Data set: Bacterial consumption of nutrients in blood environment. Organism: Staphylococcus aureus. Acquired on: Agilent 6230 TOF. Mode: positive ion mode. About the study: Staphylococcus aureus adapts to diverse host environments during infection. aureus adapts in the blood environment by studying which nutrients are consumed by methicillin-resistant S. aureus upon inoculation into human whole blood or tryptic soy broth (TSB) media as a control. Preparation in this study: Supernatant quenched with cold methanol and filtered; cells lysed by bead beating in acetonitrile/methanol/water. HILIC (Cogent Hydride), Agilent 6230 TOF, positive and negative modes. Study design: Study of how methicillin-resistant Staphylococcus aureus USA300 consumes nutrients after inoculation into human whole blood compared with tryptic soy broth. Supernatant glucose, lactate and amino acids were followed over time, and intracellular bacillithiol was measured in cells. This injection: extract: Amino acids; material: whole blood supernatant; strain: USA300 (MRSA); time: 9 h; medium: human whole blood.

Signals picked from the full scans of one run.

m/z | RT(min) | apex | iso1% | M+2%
408.311 | 1.27 | 1.4e4 | - | -
833.394 | 1.27 | 1.4e4 | - | -
660.313 | 1.27 | 1.3e4 | - | -
668.358 | 1.27 | 1.3e4 | - | -
556.280 | 1.27 | 1.2e4 | - | -
425.209 | 1.27 | 1.2e4 | - | -
359.178 | 1.27 | 1.1e4 | - | -
344.228 | 1.27 | 1.1e4 | - | -
611.320 | 1.29 | 3.1e4 | - | -
718.351 | 1.29 | 1.6e4 | - | -
386.221 | 1.29 | 1.5e4 | - | -
542.213 | 1.29 | 1.2e4 | - | -
589.337 | 1.31 | 3.6e4 | - | -
242.106 | 1.31 | 3.0e4 | - | -
297.077 | 1.31 | 1.7e4 | - | -
134.081 | 1.32 | 3.1e4 | - | -
466.324 | 1.32 | 3.1e4 | - | -
90.059 | 1.32 | 2.3e4 | - | -
532.433 | 1.32 | 2.0e4 | - | -
792.342 | 1.32 | 2.0e4 | - | -
152.144 | 1.32 | 2.0e4 | - | -
488.303 | 1.32 | 1.9e4 | - | -
211.092 | 1.32 | 1.8e4 | - | -
446.209 | 1.32 | 1.6e4 | - | -
515.418 | 1.32 | 1.5e4 | - | -
448.268 | 1.32 | 1.5e4 | - | -
175.169 | 1.32 | 1.5e4 | - | -
645.567 | 1.32 | 1.4e4 | - | -
443.227 | 1.32 | 1.2e4 | - | -
397.220 | 1.32 | 1.2e4 | - | -
55.053 | 1.34 | 3.8e4 | - | -
394.173 | 1.34 | 2.7e4 | - | -
497.165 | 1.34 | 2.5e4 | - | -
499.207 | 1.34 | 2.3e4 | - | -
127.052 | 1.34 | 1.9e4 | - | -
475.173 | 1.34 | 1.5e4 | - | -
554.380 | 1.34 | 1.0e4 | - | -
301.180 | 1.36 | 3.4e4 | - | -
523.209 | 1.36 | 3.4e4 | - | -
372.182 | 1.36 | 2.7e4 | - | -
